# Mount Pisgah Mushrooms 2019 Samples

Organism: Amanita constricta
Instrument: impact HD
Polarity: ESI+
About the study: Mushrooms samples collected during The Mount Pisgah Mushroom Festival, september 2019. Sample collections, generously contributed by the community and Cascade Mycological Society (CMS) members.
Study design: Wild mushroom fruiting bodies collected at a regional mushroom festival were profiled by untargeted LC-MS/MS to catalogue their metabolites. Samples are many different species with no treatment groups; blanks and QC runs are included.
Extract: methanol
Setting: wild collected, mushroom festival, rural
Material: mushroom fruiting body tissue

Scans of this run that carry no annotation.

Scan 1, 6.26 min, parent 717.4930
95.0559:2 107.0571:1 109.0736:1 120.9393:2 123.0901:1 184.0535:2 229.1259:1 263.2217:2 274.2603:2 278.1761:1 337.2624:3 349.2293:2 365.2220:9 366.2253:1 421.2507:4 422.2549:1 423.2642:1 463.2775:17 464.2808:5 545.3461:1 547.3572:2 573.4844:3 574.4948:1 575.5048:4 576.5037:1 599.5031:17 600.5055:6 601.5045:2 621.4859:11 622.4885:5 623.4951:1 685.4670:3 686.4702:1 714.4769:2 715.4786:9 717.4935:100

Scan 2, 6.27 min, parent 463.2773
131.0207:1 355.2155:37 356.2187:10 357.2218:1 373.2270:1 463.2770:100

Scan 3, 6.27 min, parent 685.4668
140.1193:1 177.1059:1 183.1301:1 313.2625:1 317.1983:3 318.2031:1 333.1934:3 334.1977:1 335.2095:4 336.2150:1 373.2278:3 374.2279:1 375.2427:1 389.2238:1 391.2383:4 392.2412:1 524.4280:1 545.3424:1 571.3608:1 606.5088:1 682.4371:1 683.4540:1 685.4662:100

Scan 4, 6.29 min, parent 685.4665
183.1288:1 317.1979:5 318.2014:1 319.2129:1 333.1929:3 334.1974:1 335.2094:5 336.2124:1 337.2634:1 373.2267:3 374.2291:1 375.2407:1 389.2221:2 391.2384:4 392.2416:1 545.3428:1 585.3765:1 683.4532:1 685.4661:100

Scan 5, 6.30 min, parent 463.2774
72.0480:2 97.0362:2 105.0409:4 109.0721:2 116.0434:2 118.0595:6 119.0585:2 121.0395:1 131.0227:2 133.0741:1 145.0028:2 147.0923:3 159.0936:1 164.0560:1 176.1286:1 177.0347:2 237.1053:1 261.1234:1 288.2614:1 326.2407:2 355.2153:33 356.2204:8 357.2242:3 373.2317:1 382.3019:6 383.3113:2 414.3288:1 416.2886:1 429.3141:1 445.3352:1 447.2852:2 460.3444:20 461.2598:1 461.3473:10 463.2771:100

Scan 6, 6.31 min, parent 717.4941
365.2213:4 369.2314:100 370.2347:24 371.2404:4 387.2424:34 388.2460:8 599.5028:4 715.4769:7 717.4927:50

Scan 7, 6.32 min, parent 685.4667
229.1269:1 317.1979:5 318.2020:1 319.2115:1 333.1939:5 334.1991:1 335.2091:3 337.2628:2 353.2209:3 373.2270:3 374.2282:1 375.2428:1 389.2211:3 390.2258:1 391.2374:3 392.2421:1 409.2498:1 545.3423:1 559.3610:1 571.3591:1 585.3784:1 683.4517:4 685.4661:100

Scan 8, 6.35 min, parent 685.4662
109.0728:1 229.1263:2 317.1980:7 318.2038:1 333.1940:3 334.1963:1 335.2103:3 337.2639:3 338.2685:1 351.2437:1 353.2206:2 373.2262:4 374.2319:1 389.2253:2 390.2276:1 391.2392:4 409.2493:1 491.3692:2 531.4028:1 545.3427:1 546.3465:1 571.3598:1 585.3734:1 682.4657:3 683.4521:21 685.4662:100

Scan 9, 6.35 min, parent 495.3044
337.2627:1 353.1992:1 355.2155:27 356.2181:6 357.2184:1 373.2242:1 463.2765:1 493.3236:1 493.3801:1 495.3045:100

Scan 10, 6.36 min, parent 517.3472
81.0385:2 95.0558:2 107.0583:3 135.0923:1 145.0766:1 147.0930:2 149.1087:6 150.1138:1 173.0761:2 177.0698:1 181.0614:3 184.0536:9 191.0868:4 219.1948:3 227.1272:2 231.1204:2 237.0927:3 245.1387:4 315.2209:36 316.2248:8 337.2632:2 338.2688:1 515.3591:2 515.3887:2 517.3469:100

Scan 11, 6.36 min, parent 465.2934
355.2158:4 356.2170:2 357.2323:29 358.2351:5 463.2777:17 463.3873:2 465.2926:100

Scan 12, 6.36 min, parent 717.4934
95.0552:2 109.0725:2 120.9390:5 184.0523:2 263.2207:3 337.2619:3 365.2211:10 366.2278:3 421.2513:8 573.4839:3 575.5027:6 576.5087:3 577.5128:5 599.5027:23 600.5043:13 601.5087:2 621.4833:21 622.4886:8 683.4459:3 714.4650:2 715.4781:64 717.4926:100

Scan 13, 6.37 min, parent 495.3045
355.2151:28 356.2194:7 373.2265:1 463.2779:1 495.3044:100

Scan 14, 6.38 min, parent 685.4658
317.1981:9 333.1938:8 335.2077:3 337.2652:4 373.2270:5 389.2217:5 391.2411:3 682.4648:4 683.4511:83 685.4653:100

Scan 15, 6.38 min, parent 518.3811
95.0548:4 97.0708:3 104.0782:5 107.0564:4 109.0371:3 113.0683:3 121.0746:4 125.1044:6 145.0770:3 147.0950:4 149.1087:36 163.1264:7 173.0752:4 184.0527:23 191.0868:15 199.1291:4 203.1227:3 219.1924:16 231.1220:6 245.1384:13 315.2209:100 316.2231:23 333.2313:6

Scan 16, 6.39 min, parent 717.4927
120.9388:6 184.0521:3 263.2236:4 317.1959:4 337.2614:5 365.2196:10 421.2499:6 575.5028:9 577.5189:7 599.5027:30 600.5074:15 601.5071:3 621.4844:25 622.4925:7 685.4633:4 715.4774:100 717.4911:71

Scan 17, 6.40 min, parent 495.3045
355.2151:54 356.2186:13 357.1958:2 357.2220:2 495.3047:100

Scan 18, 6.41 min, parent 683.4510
95.0566:1 109.0736:1 121.0745:1 147.0928:1 161.1089:1 229.1289:1 275.1880:1 277.2017:1 293.1989:1 317.1974:9 318.1996:2 333.1937:7 334.1944:1 335.2124:2 337.2626:2 349.1908:1 351.2047:2 373.2279:6 374.2282:1 375.2376:1 389.2220:5 390.2227:1 391.2371:2 407.2359:1 491.3676:1 531.3958:1 545.3370:1 561.4865:1 583.4698:1 599.3900:1 657.4735:1 680.4572:1 681.4456:2 683.4505:100

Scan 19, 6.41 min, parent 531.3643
81.0389:1 95.0568:1 104.0411:1 109.0358:1 109.0721:1 113.0691:3 119.0591:1 123.0902:1 133.0780:1 137.0704:1 141.0641:1 147.0929:1 149.1083:1 155.0851:1 195.0802:15 196.0831:1 201.1078:1 219.1914:1 251.1100:4 315.2215:3 333.2306:1 337.2635:6 338.2649:1 359.2473:2 360.2495:1 528.3336:1 529.3331:1 529.4038:2 531.3630:100

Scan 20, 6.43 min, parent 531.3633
81.0379:1 109.0727:1 113.0687:2 195.0798:13 196.0817:2 229.1273:1 251.1102:4 252.1118:1 315.2238:1 337.2642:7 338.2670:2 359.2465:1 528.3382:1 529.3951:1 531.3626:100

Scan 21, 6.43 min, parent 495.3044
355.2159:61 356.2177:14 357.1984:3 357.2268:3 359.2113:3 495.3046:100

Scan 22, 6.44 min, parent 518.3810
81.0381:23 83.0547:7 95.0551:16 104.0781:24 109.0383:11 113.0684:100 114.0742:7 123.0903:9 133.0749:6 137.1071:8 141.0667:8 145.0781:11 147.0928:8 149.1083:49 163.0897:6 173.0776:11 177.0334:10 184.0533:75 185.0572:10 191.0844:25 199.1256:10 219.1936:7 231.1232:9 243.1956:8 245.1381:12 246.1408:7 289.2057:12 315.2201:96 316.2281:23 317.2347:19 333.2316:13 337.2613:16 407.3379:7 498.3889:8 515.3495:13 516.3961:16

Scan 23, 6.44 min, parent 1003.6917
359.2107:3 495.3054:100 496.3081:31 497.3187:16 498.3229:4 531.3624:80 532.3663:22 533.3715:5

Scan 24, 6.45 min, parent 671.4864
301.2043:1 319.2135:6 320.2169:1 335.2473:1 375.2422:9 376.2468:2 377.2487:1 575.5027:1 668.4619:1 669.4684:2 671.4869:100

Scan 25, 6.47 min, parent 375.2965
97.0706:3 105.0401:9 122.0666:3 155.0640:10 157.0782:15 159.0901:3 163.0509:3 169.0804:3 179.1246:3 183.0962:11 195.0970:11 197.1101:10 198.1175:3 207.0946:4 208.1077:6 209.1147:9 211.1310:5 213.1461:5 223.1302:11 225.1459:9 234.1237:4 235.1311:20 236.1464:3 239.1687:3 249.1484:52 250.1573:35 251.1613:14 373.2615:4 375.2954:100

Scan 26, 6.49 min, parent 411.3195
69.0356:20 79.0229:20 81.0378:29 83.0540:20 105.0412:30 107.0566:55 109.0752:20 119.0588:41 131.0598:20 133.0751:38 135.0921:31 145.0784:66 147.0937:42 157.0789:33 159.0935:41 161.0731:24 161.1088:34 171.0948:35 173.0734:47 173.1104:42 183.0970:24 189.1062:19 191.0869:55 197.1122:29 201.1429:20 211.1325:24 213.1469:26 251.1674:27 253.1811:42 269.1770:25 271.1911:19 285.2448:29 337.2758:28 391.2933:20 395.3251:24 411.3170:100

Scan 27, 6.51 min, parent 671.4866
317.1973:14 319.2135:4 373.2274:9 375.2419:6 669.4713:100 671.4854:93

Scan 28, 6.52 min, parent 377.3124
93.0395:4 95.0555:3 107.0573:6 109.0725:3 121.0733:3 135.0909:4 142.0534:8 149.1091:12 155.0630:5 157.0783:100 158.0823:13 159.0940:53 160.0983:6 171.0954:9 183.0967:6 185.1115:3 197.1131:7 209.1138:3 211.1299:5 223.1314:4 225.1475:6 235.1320:5 237.1477:5 249.1489:16 250.1557:12 251.1626:8 252.1709:6 253.1787:6 375.2960:33 377.3120:64

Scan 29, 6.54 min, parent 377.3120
69.0364:4 93.0403:3 95.0567:4 107.0567:7 109.0737:4 121.0761:4 123.0913:3 135.0910:3 142.0525:7 143.0592:3 149.1085:10 155.0616:4 157.0781:100 158.0820:15 159.0939:51 160.0975:7 171.0958:10 183.0968:5 185.1125:4 195.0965:4 197.1125:8 199.1284:3 209.1154:5 211.1297:7 223.1319:4 225.1475:5 235.1308:9 237.1478:5 249.1482:23 250.1557:15 251.1617:11 252.1698:5 253.1787:6 375.2960:45 377.3119:59

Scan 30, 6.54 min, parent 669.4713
317.1979:11 318.2005:2 319.2117:1 335.2486:1 373.2269:6 374.2316:1 375.2418:2 666.5021:3 667.4962:1 669.4709:100

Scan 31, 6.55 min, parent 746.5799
104.0781:19 109.0738:12 121.0731:15 184.0529:50 259.2264:25 272.2428:28 276.2566:43 277.2035:13 277.2395:31 282.2656:15 292.2510:14 294.2661:46 317.1997:16 319.2150:15 337.2665:17 491.3701:22 530.4868:16 531.4040:16 548.4991:34 549.5040:18 561.4873:100 562.4874:47 564.4922:13 566.5113:57 567.5161:33 603.5322:50 604.5347:20 605.5463:17 613.4785:17 635.4643:11 651.4610:12 653.4764:81 654.4799:18 743.4487:12 743.5216:14 744.5281:14

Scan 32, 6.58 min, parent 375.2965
69.0359:4 93.0396:3 95.0558:7 107.0565:7 109.0730:6 121.0739:7 129.0418:4 135.0916:5 142.0535:8 143.0602:3 149.1082:9 155.0631:6 157.0782:100 158.0820:9 159.0939:68 160.0986:5 169.0794:3 171.0947:13 183.0971:5 185.1122:3 195.0972:4 197.1135:11 209.1128:5 211.1305:5 223.1317:5 225.1452:8 235.1283:6 237.1461:7 249.1475:18 250.1548:15 251.1629:10 252.1749:5 253.1785:5 375.2964:39

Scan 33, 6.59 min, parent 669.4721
317.1978:15 318.2011:3 319.2112:1 335.2477:1 373.2269:6 374.2289:1 375.2414:2 666.4973:1 667.4550:4 669.4712:100

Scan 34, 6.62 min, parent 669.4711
317.1976:22 318.2001:5 373.2270:13 374.2303:4 667.4550:74 669.4709:100

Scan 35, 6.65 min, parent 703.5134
184.0518:1 337.2646:3 338.2674:1 349.2240:1 367.2372:20 368.2398:4 369.2420:1 391.2384:1 423.2668:7 424.2672:2 531.3633:1 561.4839:2 562.4879:1 563.5037:2 564.5067:1 575.4991:1 603.5326:1 671.4895:1 673.5027:1 700.4830:4 701.4951:14 703.5135:100

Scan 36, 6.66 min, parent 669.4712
317.1983:15 318.2018:4 373.2269:11 667.4554:100 669.4677:29

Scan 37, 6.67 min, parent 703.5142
337.2633:2 338.2661:1 367.2372:17 368.2402:3 369.2411:1 423.2662:7 424.2688:2 531.3627:1 561.4856:1 700.4808:1 701.4980:2 703.5132:100

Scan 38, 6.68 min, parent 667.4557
142.0630:1 277.2010:1 310.2618:3 311.2655:1 317.1980:15 318.1988:2 319.2094:1 333.1922:2 334.1979:1 335.2483:1 337.2637:1 351.2468:1 373.2267:12 374.2295:2 375.2384:1 389.2230:1 614.4848:1 622.0294:1 664.4862:2 665.4766:2 667.4561:100

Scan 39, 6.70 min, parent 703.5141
259.2269:1 276.2549:3 277.2582:1 337.2620:1 367.2372:8 368.2411:2 423.2652:5 424.2687:1 502.4591:1 520.4700:1 531.3658:1 603.4254:1 671.4849:1 700.4879:1 701.4954:2 703.5137:100

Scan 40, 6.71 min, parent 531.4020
81.0372:6 93.0381:6 95.0555:11 107.0569:6 109.0725:10 111.0495:4 119.0577:6 121.0739:5 131.0590:8 133.0765:6 135.0925:7 145.0038:24 145.0765:6 147.0930:5 149.1079:13 159.0940:6 161.1090:11 173.1116:8 175.1269:8 177.0339:100 178.0362:9 187.1288:6 189.1452:5 195.0795:19 213.1447:5 215.1645:4 229.1263:10 251.1095:12 315.2521:4 339.2829:14 340.2795:4 439.3513:10 457.3626:10 493.3827:6 513.3935:6 531.4004:54
